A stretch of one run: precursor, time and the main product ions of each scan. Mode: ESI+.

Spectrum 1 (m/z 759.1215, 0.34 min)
121.0651 (int. 34)
138.0919 (int. 19)
622.0278 (int. 100)
623.0314 (int. 17)

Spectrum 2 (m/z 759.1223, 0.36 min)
121.0654 (int. 33)
138.0919 (int. 22)
622.0292 (int. 100)
623.0329 (int. 15)

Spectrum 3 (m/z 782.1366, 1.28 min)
144.0813 (int. 100)
145.0840 (int. 11)
157.0877 (int. 7)
161.1075 (int. 28)
617.0037 (int. 4)
622.0222 (int. 18)
623.0314 (int. 4)
644.0203 (int. 5)

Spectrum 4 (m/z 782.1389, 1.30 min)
144.0815 (int. 100)
145.0820 (int. 11)
157.0843 (int. 11)
161.1082 (int. 25)
622.0283 (int. 23)
623.0231 (int. 4)

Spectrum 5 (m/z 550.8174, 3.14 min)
350.8961 (int. 7)
481.2643 (int. 100)
482.2626 (int. 39)
483.2709 (int. 8)
503.2377 (int. 13)
542.2823 (int. 7)
549.3011 (int. 7)

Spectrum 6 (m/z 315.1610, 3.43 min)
174.0723 (int. 15)
189.0436 (int. 21)
196.0866 (int. 17)
218.0966 (int. 15)
233.0686 (int. 29)
251.0827 (int. 22)
277.0991 (int. 23)
278.0951 (int. 13)
293.1452 (int. 39)
315.1570 (int. 100)

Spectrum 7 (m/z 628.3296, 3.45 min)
424.9636 (int. 54)
569.3240 (int. 69)
624.0364 (int. 60)
625.0328 (int. 100)

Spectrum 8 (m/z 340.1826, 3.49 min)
133.0862 (int. 2)
144.0780 (int. 3)
164.0698 (int. 4)
183.0763 (int. 2)
196.0901 (int. 6)
277.0957 (int. 2)
315.6565 (int. 3)
337.6710 (int. 22)
338.1681 (int. 4)
340.1785 (int. 100)

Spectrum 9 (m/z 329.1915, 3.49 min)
87.0454 (int. 12)
89.0602 (int. 100)
90.0622 (int. 10)
133.0862 (int. 91)
144.0703 (int. 13)
177.1118 (int. 52)
221.1365 (int. 9)
259.1165 (int. 8)
287.1469 (int. 18)

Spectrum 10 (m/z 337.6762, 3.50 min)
164.0713 (int. 30)
196.0874 (int. 26)
233.0728 (int. 37)
240.1101 (int. 28)
251.0816 (int. 50)
277.0961 (int. 36)
293.1475 (int. 22)
315.1567 (int. 65)
315.6578 (int. 26)
337.6721 (int. 100)

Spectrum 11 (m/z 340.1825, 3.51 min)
215.8928 (int. 9)
242.9476 (int. 11)
314.9243 (int. 8)
337.6753 (int. 15)
338.1772 (int. 14)
340.1792 (int. 100)

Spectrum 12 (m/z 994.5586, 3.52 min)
671.3237 (int. 5)
768.3769 (int. 100)
769.3826 (int. 37)
770.3862 (int. 12)

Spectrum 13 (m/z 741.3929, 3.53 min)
493.2102 (int. 1)
644.0320 (int. 1)
705.9719 (int. 1)
741.3876 (int. 100)

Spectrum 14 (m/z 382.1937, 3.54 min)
175.0583 (int. 70)
305.1621 (int. 85)
349.1823 (int. 100)
357.6710 (int. 67)
379.6790 (int. 79)

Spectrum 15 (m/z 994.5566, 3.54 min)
768.3768 (int. 100)
769.3813 (int. 42)
770.3782 (int. 5)
771.3725 (int. 5)
994.5430 (int. 49)

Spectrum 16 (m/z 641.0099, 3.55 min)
214.1161 (int. 31)
215.1398 (int. 100)
424.2572 (int. 28)
425.2755 (int. 83)
426.2741 (int. 41)
602.0191 (int. 24)
622.0325 (int. 15)
638.3922 (int. 17)
639.3813 (int. 16)
641.0021 (int. 21)

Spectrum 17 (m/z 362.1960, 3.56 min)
89.0598 (int. 3)
133.0859 (int. 3)
177.1113 (int. 3)
240.1087 (int. 2)
337.6787 (int. 3)
359.1801 (int. 2)
359.6864 (int. 12)
360.1865 (int. 6)
360.6847 (int. 2)
362.1917 (int. 100)

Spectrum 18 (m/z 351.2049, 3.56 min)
87.0444 (int. 6)
89.0603 (int. 94)
90.0636 (int. 7)
131.0716 (int. 7)
133.0869 (int. 100)
144.0762 (int. 25)
166.0905 (int. 7)
177.1114 (int. 40)
331.1731 (int. 10)
349.1821 (int. 7)

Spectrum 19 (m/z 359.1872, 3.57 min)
89.0601 (int. 13)
133.0871 (int. 9)
196.0876 (int. 10)
218.0984 (int. 12)
233.0693 (int. 10)
240.1146 (int. 10)
277.0943 (int. 8)
337.1701 (int. 22)
337.6762 (int. 6)
359.1834 (int. 100)

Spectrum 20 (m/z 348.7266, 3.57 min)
89.0611 (int. 100)
102.0674 (int. 11)
131.0714 (int. 22)
133.0867 (int. 67)
177.1148 (int. 36)
223.0912 (int. 14)
243.9354 (int. 13)
347.1697 (int. 12)

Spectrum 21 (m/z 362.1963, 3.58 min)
89.0599 (int. 5)
144.0778 (int. 4)
181.0624 (int. 3)
188.9206 (int. 2)
201.0813 (int. 2)
278.1008 (int. 2)
285.8792 (int. 3)
359.6826 (int. 5)
360.6837 (int. 2)
362.1913 (int. 100)

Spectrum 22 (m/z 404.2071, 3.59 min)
89.0627 (int. 3)
393.2088 (int. 3)
401.1945 (int. 2)
404.2036 (int. 100)

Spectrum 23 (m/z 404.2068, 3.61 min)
119.0864 (int. 4)
207.0516 (int. 5)
308.9867 (int. 4)
387.1818 (int. 4)
401.6964 (int. 5)
404.2039 (int. 100)

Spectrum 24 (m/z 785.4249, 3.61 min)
622.0272 (int. 100)
626.7241 (int. 89)

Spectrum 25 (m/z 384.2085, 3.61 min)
89.0600 (int. 2)
133.0855 (int. 1)
144.0748 (int. 2)
166.0910 (int. 1)
221.1390 (int. 1)
360.1934 (int. 1)
381.1935 (int. 2)
381.6992 (int. 5)
382.1968 (int. 2)
384.2047 (int. 100)

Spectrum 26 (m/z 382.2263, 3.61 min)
89.0604 (int. 77)
133.0874 (int. 86)
144.0755 (int. 33)
177.1124 (int. 40)
196.0868 (int. 73)
233.0686 (int. 66)
240.1152 (int. 35)
284.1376 (int. 31)
359.1849 (int. 100)
359.6859 (int. 56)

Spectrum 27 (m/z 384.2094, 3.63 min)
89.0598 (int. 1)
133.0867 (int. 2)
144.0777 (int. 1)
177.1142 (int. 1)
359.6860 (int. 2)
381.1973 (int. 2)
381.6978 (int. 7)
382.1982 (int. 3)
382.7006 (int. 1)
384.2048 (int. 100)

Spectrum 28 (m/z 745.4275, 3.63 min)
133.0867 (int. 1)
745.4188 (int. 100)

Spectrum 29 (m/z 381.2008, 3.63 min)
89.0599 (int. 8)
133.0851 (int. 7)
144.0777 (int. 5)
177.1129 (int. 5)
233.0708 (int. 4)
251.0811 (int. 4)
277.0980 (int. 5)
359.1808 (int. 7)
359.6853 (int. 5)
381.1964 (int. 100)

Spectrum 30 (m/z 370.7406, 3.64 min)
73.0300 (int. 13)
87.0435 (int. 9)
89.0601 (int. 100)
133.0867 (int. 75)
134.0891 (int. 7)
144.0792 (int. 13)
177.1121 (int. 25)
291.0572 (int. 8)
300.9861 (int. 8)
347.1624 (int. 10)

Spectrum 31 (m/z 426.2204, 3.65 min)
69.0369 (int. 2)
145.0199 (int. 2)
223.0943 (int. 2)
288.9193 (int. 2)
348.9336 (int. 2)
362.8975 (int. 2)
423.2077 (int. 2)
423.7155 (int. 5)
424.2048 (int. 2)
426.2161 (int. 100)

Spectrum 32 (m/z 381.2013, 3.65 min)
89.0587 (int. 69)
133.0856 (int. 100)
206.9345 (int. 53)
240.1081 (int. 51)
267.0702 (int. 55)
299.9233 (int. 54)
321.1252 (int. 62)
331.2209 (int. 61)
359.1887 (int. 69)
359.6793 (int. 72)

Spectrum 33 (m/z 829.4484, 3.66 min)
205.1352 (int. 4)
492.9112 (int. 3)
528.2289 (int. 4)
644.0020 (int. 4)
829.4407 (int. 100)

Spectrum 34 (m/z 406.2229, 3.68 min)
89.0605 (int. 2)
133.0870 (int. 2)
144.0781 (int. 1)
177.1162 (int. 1)
240.1132 (int. 1)
381.6955 (int. 1)
403.2089 (int. 2)
403.7123 (int. 5)
404.2107 (int. 2)
406.2183 (int. 100)

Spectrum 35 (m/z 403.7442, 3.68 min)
89.0607 (int. 100)
133.0861 (int. 51)
144.0775 (int. 33)
166.0907 (int. 19)
177.1137 (int. 54)
218.1007 (int. 15)
262.1267 (int. 18)
277.0936 (int. 17)
284.1391 (int. 16)
381.1960 (int. 44)

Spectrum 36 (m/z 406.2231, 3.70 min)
89.0607 (int. 2)
133.0860 (int. 2)
144.0773 (int. 1)
177.1130 (int. 1)
403.2106 (int. 3)
403.7122 (int. 5)
404.2122 (int. 2)
406.2180 (int. 100)

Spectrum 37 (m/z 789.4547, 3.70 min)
789.4453 (int. 100)

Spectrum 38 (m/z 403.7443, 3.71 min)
89.0604 (int. 100)
133.0858 (int. 45)
144.0763 (int. 50)
177.1117 (int. 39)
240.1113 (int. 38)
262.1277 (int. 40)
271.1307 (int. 29)
381.2045 (int. 57)
381.6992 (int. 31)
382.1923 (int. 29)

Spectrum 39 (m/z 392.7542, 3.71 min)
80.0529 (int. 13)
87.0436 (int. 9)
89.0598 (int. 100)
102.0689 (int. 9)
133.0869 (int. 69)
134.0910 (int. 9)
144.0782 (int. 13)
175.0972 (int. 9)
177.1130 (int. 28)
308.9933 (int. 8)

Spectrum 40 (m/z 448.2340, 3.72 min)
80.0573 (int. 2)
249.1307 (int. 2)
308.1042 (int. 2)
445.2221 (int. 3)
445.7095 (int. 3)
446.2232 (int. 2)
448.2296 (int. 100)

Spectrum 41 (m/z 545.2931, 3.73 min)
120.0822 (int. 30)
133.0847 (int. 69)
283.1805 (int. 32)
327.1989 (int. 31)
363.9477 (int. 25)
431.8727 (int. 27)
445.9294 (int. 40)
542.2769 (int. 100)
542.7803 (int. 27)
543.2865 (int. 26)

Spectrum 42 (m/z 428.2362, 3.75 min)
89.0603 (int. 1)
133.0862 (int. 1)
144.0773 (int. 1)
177.1124 (int. 1)
425.2220 (int. 4)
425.7243 (int. 6)
426.2234 (int. 1)
428.2313 (int. 100)

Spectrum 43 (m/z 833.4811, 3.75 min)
833.4711 (int. 100)

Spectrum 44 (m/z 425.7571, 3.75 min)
89.0603 (int. 100)
133.0870 (int. 79)
144.0773 (int. 72)
166.0899 (int. 34)
177.1129 (int. 58)
218.0992 (int. 30)
221.1369 (int. 25)
240.1128 (int. 27)
284.1390 (int. 16)
403.2093 (int. 70)

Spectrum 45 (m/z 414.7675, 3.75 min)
80.0552 (int. 6)
89.0603 (int. 100)
124.0810 (int. 5)
131.0693 (int. 7)
133.0867 (int. 100)
144.0769 (int. 32)
166.0909 (int. 15)
177.1131 (int. 59)
188.1062 (int. 6)
221.1405 (int. 13)

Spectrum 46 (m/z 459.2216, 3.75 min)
189.0431 (int. 12)
277.0963 (int. 14)
392.1903 (int. 15)
414.2000 (int. 31)
414.6977 (int. 14)
428.2311 (int. 100)
428.7369 (int. 32)
436.2130 (int. 91)
436.7162 (int. 53)
437.2181 (int. 13)

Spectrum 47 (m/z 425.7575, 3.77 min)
89.0617 (int. 64)
103.0403 (int. 41)
133.0868 (int. 100)
144.0770 (int. 52)
177.1113 (int. 80)
196.0828 (int. 47)
220.9345 (int. 44)
262.1274 (int. 51)
346.2675 (int. 38)
403.2093 (int. 51)

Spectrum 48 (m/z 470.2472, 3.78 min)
86.0969 (int. 2)
205.0509 (int. 2)
252.1263 (int. 3)
361.0206 (int. 2)
424.9937 (int. 2)
467.2323 (int. 2)
467.7420 (int. 4)
468.2294 (int. 4)
470.2419 (int. 100)

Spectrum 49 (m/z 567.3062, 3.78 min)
89.0611 (int. 17)
111.0436 (int. 6)
133.0866 (int. 10)
177.1142 (int. 9)
239.1487 (int. 6)
450.2407 (int. 5)
564.2915 (int. 12)
564.7895 (int. 5)
565.3040 (int. 5)
567.3004 (int. 100)

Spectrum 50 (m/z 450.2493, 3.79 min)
89.0599 (int. 1)
133.0873 (int. 1)
144.0771 (int. 1)
177.1121 (int. 1)
447.2360 (int. 7)
447.7368 (int. 5)
448.2376 (int. 2)
450.2442 (int. 100)

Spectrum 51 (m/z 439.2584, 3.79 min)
89.0603 (int. 80)
131.0712 (int. 7)
133.0864 (int. 100)
134.0897 (int. 8)
144.0775 (int. 49)
166.0909 (int. 27)
177.1127 (int. 65)
178.1166 (int. 7)
188.1041 (int. 11)
221.1384 (int. 18)

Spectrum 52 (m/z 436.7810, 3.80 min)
89.0604 (int. 70)
124.0810 (int. 8)
133.0860 (int. 100)
134.0904 (int. 7)
144.0773 (int. 33)
166.0910 (int. 16)
177.1135 (int. 58)
188.1040 (int. 11)
221.1382 (int. 18)
435.2185 (int. 7)

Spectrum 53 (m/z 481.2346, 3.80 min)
233.0702 (int. 11)
277.0973 (int. 8)
436.2108 (int. 19)
436.7181 (int. 9)
450.2436 (int. 100)
450.7460 (int. 30)
451.2475 (int. 8)
458.2259 (int. 85)
458.7278 (int. 48)
459.2306 (int. 14)

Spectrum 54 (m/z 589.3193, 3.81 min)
133.0874 (int. 4)
265.1670 (int. 2)
450.2602 (int. 2)
564.1647 (int. 2)
586.0544 (int. 2)
586.3031 (int. 10)
586.8055 (int. 7)
587.2975 (int. 2)
587.8123 (int. 2)
589.3117 (int. 100)

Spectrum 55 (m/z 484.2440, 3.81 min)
233.0715 (int. 9)
251.0818 (int. 7)
277.0950 (int. 9)
436.2144 (int. 10)
450.2441 (int. 100)
450.7459 (int. 51)
451.2475 (int. 12)
458.2258 (int. 40)
458.7270 (int. 27)
459.2288 (int. 12)

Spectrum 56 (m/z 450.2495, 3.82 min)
89.0591 (int. 1)
133.0870 (int. 2)
144.0756 (int. 1)
177.1128 (int. 1)
425.2235 (int. 1)
447.2350 (int. 7)
447.7372 (int. 5)
448.2396 (int. 2)
450.2441 (int. 100)

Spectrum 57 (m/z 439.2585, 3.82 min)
89.0603 (int. 100)
133.0871 (int. 87)
144.0771 (int. 44)
166.0907 (int. 28)
177.1132 (int. 46)
178.1152 (int. 8)
188.1056 (int. 13)
221.1396 (int. 18)
265.1588 (int. 6)
309.1918 (int. 6)

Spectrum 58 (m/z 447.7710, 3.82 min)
89.0596 (int. 46)
102.0691 (int. 24)
133.0864 (int. 100)
144.0787 (int. 77)
166.0898 (int. 29)
177.1134 (int. 99)
178.1201 (int. 30)
221.1415 (int. 46)
277.0961 (int. 20)
425.2202 (int. 28)

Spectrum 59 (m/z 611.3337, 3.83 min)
89.0600 (int. 5)
133.0880 (int. 3)
243.1202 (int. 1)
327.1732 (int. 2)
600.3456 (int. 1)
608.3151 (int. 17)
608.8194 (int. 8)
609.3220 (int. 4)
609.8204 (int. 2)
611.3248 (int. 100)

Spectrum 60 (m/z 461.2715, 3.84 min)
89.0600 (int. 86)
133.0865 (int. 100)
134.0896 (int. 9)
144.0777 (int. 67)
166.0906 (int. 28)
177.1125 (int. 63)
178.1156 (int. 7)
188.1036 (int. 18)
221.1388 (int. 24)
265.1639 (int. 6)

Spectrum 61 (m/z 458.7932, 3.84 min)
89.0602 (int. 79)
102.0688 (int. 7)
124.0811 (int. 6)
131.0707 (int. 9)
133.0869 (int. 100)
144.0777 (int. 41)
166.0904 (int. 30)
177.1131 (int. 57)
221.1399 (int. 20)
457.2316 (int. 9)

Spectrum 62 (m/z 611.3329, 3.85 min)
89.0598 (int. 3)
133.0852 (int. 4)
177.1184 (int. 2)
463.2542 (int. 2)
481.2608 (int. 3)
608.3134 (int. 20)
608.8229 (int. 13)
609.3165 (int. 6)
609.4602 (int. 2)
611.3253 (int. 100)

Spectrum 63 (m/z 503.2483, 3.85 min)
251.0810 (int. 6)
277.0958 (int. 7)
458.2267 (int. 18)
458.7258 (int. 6)
472.2568 (int. 83)
472.7607 (int. 33)
473.2603 (int. 7)
480.2401 (int. 100)
480.7411 (int. 45)
481.2441 (int. 14)

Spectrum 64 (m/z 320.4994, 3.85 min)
174.0752 (int. 50)
181.0398 (int. 38)
183.0781 (int. 37)
196.0858 (int. 59)
207.0526 (int. 100)
233.0714 (int. 98)
240.1111 (int. 58)
251.0838 (int. 50)
262.1286 (int. 44)
277.0971 (int. 82)

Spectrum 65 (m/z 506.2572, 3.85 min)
233.0698 (int. 5)
458.2263 (int. 5)
472.2560 (int. 100)
472.7588 (int. 49)
473.2579 (int. 14)
473.7648 (int. 4)
480.2393 (int. 37)
480.7412 (int. 24)
481.2433 (int. 9)

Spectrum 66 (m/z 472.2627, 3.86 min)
89.0594 (int. 1)
133.0866 (int. 1)
144.0774 (int. 1)
166.0922 (int. 1)
469.2483 (int. 5)
469.7514 (int. 3)
470.2518 (int. 1)
472.2571 (int. 100)

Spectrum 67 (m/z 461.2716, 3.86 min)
89.0600 (int. 74)
124.0823 (int. 9)
131.0715 (int. 7)
133.0864 (int. 100)
134.0879 (int. 8)
144.0776 (int. 46)
166.0904 (int. 33)
177.1125 (int. 50)
188.1035 (int. 12)
221.1395 (int. 28)

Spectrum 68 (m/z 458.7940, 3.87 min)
89.0598 (int. 64)
122.0667 (int. 9)
133.0867 (int. 100)
134.0922 (int. 7)
144.0776 (int. 42)
166.0919 (int. 25)
177.1123 (int. 50)
188.1016 (int. 10)
221.1390 (int. 14)
457.2370 (int. 15)

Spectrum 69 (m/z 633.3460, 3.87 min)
89.0629 (int. 1)
131.0726 (int. 1)
133.0879 (int. 2)
177.1142 (int. 1)
243.1126 (int. 1)
630.3289 (int. 18)
630.8315 (int. 16)
631.3403 (int. 4)
631.8341 (int. 1)
633.3371 (int. 100)

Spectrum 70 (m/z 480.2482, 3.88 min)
89.0601 (int. 70)
133.0874 (int. 100)
134.0909 (int. 12)
144.0772 (int. 45)
155.0998 (int. 10)
166.0896 (int. 26)
177.1130 (int. 66)
188.1027 (int. 18)
221.1393 (int. 23)
480.2458 (int. 11)

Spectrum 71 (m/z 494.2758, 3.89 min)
89.0603 (int. 1)
133.0865 (int. 1)
144.0776 (int. 1)
166.0901 (int. 1)
177.1137 (int. 1)
491.2623 (int. 5)
491.7639 (int. 3)
492.2642 (int. 1)
494.2705 (int. 100)

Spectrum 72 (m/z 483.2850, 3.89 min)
89.0605 (int. 68)
133.0866 (int. 100)
134.0892 (int. 6)
144.0776 (int. 61)
166.0904 (int. 38)
177.1129 (int. 62)
188.1034 (int. 20)
210.1163 (int. 8)
221.1399 (int. 18)
265.1662 (int. 6)

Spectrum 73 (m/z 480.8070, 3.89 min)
89.0604 (int. 74)
131.0707 (int. 7)
133.0866 (int. 100)
144.0778 (int. 50)
166.0910 (int. 29)
177.1129 (int. 48)
188.1042 (int. 10)
210.1171 (int. 4)
221.1403 (int. 22)
479.2469 (int. 10)

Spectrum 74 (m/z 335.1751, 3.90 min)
189.0438 (int. 38)
207.0549 (int. 45)
233.0705 (int. 89)
240.1114 (int. 48)
251.0814 (int. 100)
262.1263 (int. 61)
277.0976 (int. 98)
321.1253 (int. 53)
333.0632 (int. 62)
335.1726 (int. 41)

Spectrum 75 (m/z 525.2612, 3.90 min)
233.0681 (int. 7)
277.1008 (int. 6)
480.2410 (int. 13)
480.7398 (int. 8)
494.2704 (int. 100)
494.7731 (int. 36)
495.2756 (int. 12)
502.2526 (int. 91)
502.7552 (int. 54)
503.2563 (int. 15)

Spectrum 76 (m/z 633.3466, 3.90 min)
87.0445 (int. 11)
89.0598 (int. 38)
133.0868 (int. 55)
177.1130 (int. 28)
283.1749 (int. 10)
311.0815 (int. 10)
619.3901 (int. 9)
630.3208 (int. 13)
630.8286 (int. 9)
633.3379 (int. 100)

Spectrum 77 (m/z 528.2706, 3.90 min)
251.0819 (int. 5)
277.0976 (int. 5)
480.2389 (int. 8)
480.7391 (int. 4)
494.2710 (int. 100)
494.7728 (int. 44)
495.2719 (int. 11)
502.2524 (int. 36)
502.7544 (int. 28)
503.2544 (int. 11)

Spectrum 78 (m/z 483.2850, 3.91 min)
87.0451 (int. 7)
89.0605 (int. 85)
124.0817 (int. 7)
131.0724 (int. 7)
133.0865 (int. 100)
144.0774 (int. 70)
166.0907 (int. 31)
177.1129 (int. 61)
188.1038 (int. 14)
221.1400 (int. 17)

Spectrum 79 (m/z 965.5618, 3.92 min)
133.0918 (int. 2)
186.1127 (int. 2)
355.0424 (int. 3)
961.5956 (int. 5)
965.5533 (int. 100)

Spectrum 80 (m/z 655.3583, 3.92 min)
89.0593 (int. 3)
133.0859 (int. 5)
155.0656 (int. 2)
177.1133 (int. 3)
199.0946 (int. 1)
652.3462 (int. 10)
652.8438 (int. 11)
653.2999 (int. 1)
653.3445 (int. 5)
655.3510 (int. 100)

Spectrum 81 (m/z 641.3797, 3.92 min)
133.0849 (int. 4)
305.1666 (int. 4)
393.2093 (int. 15)
437.2191 (int. 5)
517.4998 (int. 5)
535.1545 (int. 4)
541.5137 (int. 6)
602.0152 (int. 5)
638.3427 (int. 5)
641.3715 (int. 100)

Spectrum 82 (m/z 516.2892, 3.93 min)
89.0603 (int. 1)
133.0865 (int. 1)
144.0777 (int. 1)
166.0903 (int. 1)
513.2749 (int. 4)
513.7774 (int. 3)
514.2788 (int. 1)
516.2834 (int. 100)

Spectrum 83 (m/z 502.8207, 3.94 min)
89.0602 (int. 71)
133.0864 (int. 100)
144.0774 (int. 65)
166.0906 (int. 34)
177.1128 (int. 55)
188.1035 (int. 22)
210.1165 (int. 10)
221.1391 (int. 23)
265.1639 (int. 6)
501.2615 (int. 9)

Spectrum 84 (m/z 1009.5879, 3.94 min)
89.0603 (int. 1)
133.0860 (int. 1)
328.2052 (int. 1)
700.9923 (int. 1)
898.7293 (int. 1)
1005.6068 (int. 2)
1007.6119 (int. 1)
1009.5757 (int. 100)

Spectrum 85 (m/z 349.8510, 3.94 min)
174.0735 (int. 44)
189.0463 (int. 31)
207.0567 (int. 32)
218.0984 (int. 45)
233.0714 (int. 95)
240.1118 (int. 61)
251.0797 (int. 60)
277.0978 (int. 100)
284.1360 (int. 42)
321.1212 (int. 32)

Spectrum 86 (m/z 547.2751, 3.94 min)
502.2496 (int. 12)
502.7529 (int. 5)
516.2835 (int. 100)
516.7867 (int. 42)
517.2875 (int. 9)
524.2660 (int. 94)
524.7692 (int. 52)
525.2708 (int. 17)
525.7721 (int. 5)
526.2601 (int. 5)

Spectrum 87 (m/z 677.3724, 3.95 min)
89.0598 (int. 3)
133.0856 (int. 6)
177.1163 (int. 4)
221.1336 (int. 2)
437.2459 (int. 2)
516.2838 (int. 2)
674.3542 (int. 15)
674.8557 (int. 14)
675.3580 (int. 3)
677.3638 (int. 100)

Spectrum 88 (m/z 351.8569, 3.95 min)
189.0433 (int. 48)
196.0847 (int. 67)
207.0532 (int. 53)
218.1010 (int. 38)
233.0699 (int. 50)
240.1129 (int. 79)
251.0817 (int. 70)
277.0975 (int. 100)
321.1219 (int. 29)
349.8452 (int. 58)

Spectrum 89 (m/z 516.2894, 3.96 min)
89.0601 (int. 2)
133.0867 (int. 1)
144.0769 (int. 1)
166.0903 (int. 1)
177.1141 (int. 1)
513.2742 (int. 4)
513.7748 (int. 3)
514.2744 (int. 1)
516.2836 (int. 100)

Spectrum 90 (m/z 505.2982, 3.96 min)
89.0600 (int. 68)
133.0867 (int. 100)
134.0899 (int. 7)
144.0778 (int. 65)
166.0906 (int. 43)
177.1126 (int. 47)
188.1042 (int. 27)
221.1399 (int. 16)
232.1296 (int. 8)
283.1756 (int. 8)

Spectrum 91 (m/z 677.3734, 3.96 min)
89.0601 (int. 11)
131.0733 (int. 5)
133.0860 (int. 24)
161.1215 (int. 6)
177.1129 (int. 11)
663.4120 (int. 4)
674.3599 (int. 14)
674.8488 (int. 9)
675.3563 (int. 9)
677.3649 (int. 100)

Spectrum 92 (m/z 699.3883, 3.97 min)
89.0599 (int. 29)
133.0865 (int. 30)
177.1115 (int. 18)
538.2982 (int. 26)
538.7953 (int. 18)
622.0281 (int. 19)
644.0125 (int. 23)
696.3690 (int. 98)
696.8735 (int. 100)
697.3759 (int. 24)

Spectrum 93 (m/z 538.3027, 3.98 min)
89.0604 (int. 1)
133.0864 (int. 1)
144.0773 (int. 1)
166.0913 (int. 1)
535.2881 (int. 4)
535.7906 (int. 2)
536.2918 (int. 1)
538.2970 (int. 100)

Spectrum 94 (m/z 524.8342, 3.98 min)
87.0444 (int. 8)
89.0602 (int. 87)
133.0866 (int. 100)
134.0896 (int. 7)
144.0775 (int. 62)
166.0907 (int. 50)
177.1127 (int. 51)
188.1041 (int. 24)
221.1397 (int. 18)
523.2706 (int. 7)

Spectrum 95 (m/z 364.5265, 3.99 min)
89.0607 (int. 37)
174.0722 (int. 29)
196.0856 (int. 48)
218.1000 (int. 52)
233.0694 (int. 73)
240.1127 (int. 45)
251.0831 (int. 100)
262.1256 (int. 33)
277.0964 (int. 79)
321.1247 (int. 41)

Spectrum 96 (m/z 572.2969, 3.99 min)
524.2660 (int. 7)
538.2975 (int. 100)
538.7969 (int. 41)
539.2995 (int. 17)
546.2783 (int. 49)
546.7791 (int. 27)
547.2791 (int. 13)

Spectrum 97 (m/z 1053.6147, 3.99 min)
178.1243 (int. 1)
1049.6254 (int. 1)
1053.6029 (int. 100)

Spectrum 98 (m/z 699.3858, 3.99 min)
89.0599 (int. 10)
133.0872 (int. 16)
177.1138 (int. 3)
287.1427 (int. 5)
503.3014 (int. 4)
538.7913 (int. 4)
622.0145 (int. 4)
696.3686 (int. 13)
696.8765 (int. 7)
699.3773 (int. 100)

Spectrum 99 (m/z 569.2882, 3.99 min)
524.2682 (int. 14)
535.2922 (int. 4)
538.2962 (int. 75)
538.7988 (int. 44)
539.3068 (int. 7)
546.2773 (int. 100)
546.7800 (int. 51)
547.2779 (int. 16)
547.7882 (int. 6)

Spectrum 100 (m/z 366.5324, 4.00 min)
189.0446 (int. 65)
196.0862 (int. 57)
218.0991 (int. 60)
233.0739 (int. 79)
240.1148 (int. 100)
251.0821 (int. 34)
262.1247 (int. 75)
277.0967 (int. 53)
321.1209 (int. 54)
364.8553 (int. 75)

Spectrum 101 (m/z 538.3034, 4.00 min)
89.0602 (int. 10)
102.0683 (int. 2)
124.0810 (int. 3)
133.0868 (int. 13)
146.0949 (int. 2)
155.1002 (int. 2)
177.1123 (int. 7)
535.2883 (int. 4)
535.7888 (int. 2)
538.2966 (int. 100)

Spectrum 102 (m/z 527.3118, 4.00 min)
89.0602 (int. 85)
133.0866 (int. 100)
144.0770 (int. 77)
166.0901 (int. 78)
177.1126 (int. 64)
188.1033 (int. 33)
210.1170 (int. 17)
221.1411 (int. 25)
232.1329 (int. 13)
503.2633 (int. 12)

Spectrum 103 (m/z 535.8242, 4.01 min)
80.0547 (int. 9)
89.0600 (int. 50)
102.0679 (int. 24)
124.0815 (int. 25)
133.0864 (int. 100)
146.0940 (int. 9)
155.0999 (int. 18)
177.1132 (int. 42)
199.1254 (int. 8)
221.1390 (int. 11)

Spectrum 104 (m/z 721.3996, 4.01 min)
117.0924 (int. 38)
133.0867 (int. 100)
177.1118 (int. 52)
349.1811 (int. 23)
560.3192 (int. 23)
560.8130 (int. 29)
710.8942 (int. 22)
718.3819 (int. 99)
718.8857 (int. 84)
719.3876 (int. 42)

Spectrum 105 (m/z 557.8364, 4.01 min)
89.0605 (int. 55)
133.0867 (int. 100)
144.0775 (int. 67)
166.0911 (int. 69)
177.1128 (int. 54)
188.1030 (int. 57)
210.1175 (int. 33)
221.1388 (int. 22)
232.1291 (int. 24)
549.3180 (int. 26)

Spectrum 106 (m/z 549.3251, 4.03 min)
89.0603 (int. 57)
133.0867 (int. 100)
134.0898 (int. 7)
144.0777 (int. 71)
166.0905 (int. 58)
177.1125 (int. 57)
188.1038 (int. 39)
210.1179 (int. 18)
221.1392 (int. 26)
232.1311 (int. 12)

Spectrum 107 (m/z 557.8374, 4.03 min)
89.0602 (int. 92)
133.0866 (int. 100)
144.0773 (int. 91)
166.0906 (int. 97)
177.1131 (int. 71)
188.1034 (int. 57)
210.1181 (int. 39)
221.1388 (int. 33)
232.1292 (int. 24)
549.3190 (int. 34)

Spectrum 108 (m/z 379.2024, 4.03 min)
89.0611 (int. 12)
207.0533 (int. 13)
218.0989 (int. 23)
233.0720 (int. 31)
240.1117 (int. 35)
251.0861 (int. 32)
262.1296 (int. 21)
277.0959 (int. 37)
321.1257 (int. 24)
379.1983 (int. 100)

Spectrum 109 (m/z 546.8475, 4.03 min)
89.0604 (int. 60)
133.0866 (int. 100)
134.0888 (int. 6)
144.0772 (int. 68)
166.0907 (int. 49)
177.1128 (int. 55)
188.1037 (int. 27)
210.1172 (int. 13)
221.1395 (int. 19)
232.1275 (int. 6)

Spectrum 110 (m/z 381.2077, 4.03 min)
196.0880 (int. 11)
233.0739 (int. 20)
240.1121 (int. 13)
251.0776 (int. 30)
262.1248 (int. 11)
277.0976 (int. 13)
306.1468 (int. 9)
321.1246 (int. 9)
365.1509 (int. 8)
379.1980 (int. 100)

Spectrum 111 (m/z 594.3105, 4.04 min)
560.3098 (int. 100)
560.8107 (int. 54)
561.3136 (int. 14)
561.8172 (int. 4)
568.2930 (int. 46)
568.7932 (int. 29)
569.2981 (int. 13)

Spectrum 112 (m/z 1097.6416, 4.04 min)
1097.4777 (int. 4)
1097.6329 (int. 100)

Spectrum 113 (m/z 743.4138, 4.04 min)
89.0583 (int. 5)
133.0860 (int. 13)
177.1136 (int. 4)
239.1525 (int. 3)
243.1259 (int. 4)
740.3916 (int. 20)
740.8900 (int. 12)
741.4075 (int. 7)
741.9066 (int. 5)
743.4060 (int. 100)

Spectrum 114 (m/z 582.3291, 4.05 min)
89.0600 (int. 1)
133.0866 (int. 1)
144.0773 (int. 1)
166.0912 (int. 1)
177.1140 (int. 1)
188.1041 (int. 1)
579.3134 (int. 4)
579.8168 (int. 2)
580.3206 (int. 1)
582.3226 (int. 100)

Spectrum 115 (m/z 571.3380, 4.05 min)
89.0602 (int. 56)
133.0866 (int. 100)
144.0775 (int. 72)
166.0907 (int. 63)
177.1128 (int. 52)
188.1041 (int. 43)
210.1173 (int. 22)
221.1395 (int. 21)
232.1299 (int. 12)
265.1664 (int. 7)

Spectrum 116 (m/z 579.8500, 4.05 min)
89.0603 (int. 60)
133.0864 (int. 100)
144.0775 (int. 67)
166.0910 (int. 68)
177.1134 (int. 51)
188.1038 (int. 53)
210.1173 (int. 42)
221.1405 (int. 15)
232.1295 (int. 23)
571.3306 (int. 21)

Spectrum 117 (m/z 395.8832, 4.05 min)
89.0607 (int. 6)
218.1008 (int. 6)
233.0705 (int. 13)
240.1138 (int. 6)
251.0812 (int. 10)
262.1266 (int. 5)
277.0973 (int. 7)
393.8730 (int. 100)
394.2068 (int. 52)
395.8778 (int. 21)

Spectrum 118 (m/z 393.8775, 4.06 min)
174.0741 (int. 5)
196.0866 (int. 7)
218.1009 (int. 7)
233.0694 (int. 8)
240.1140 (int. 8)
251.0832 (int. 6)
262.1235 (int. 5)
277.0969 (int. 9)
365.1510 (int. 5)
393.8734 (int. 100)

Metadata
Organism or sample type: Homo sapiens
MS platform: maXis
Preparation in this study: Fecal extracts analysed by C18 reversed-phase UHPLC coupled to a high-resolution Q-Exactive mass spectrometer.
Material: feces
Clinical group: Crohn's disease
Dataset: IBD Severity Part 2 Human Samples
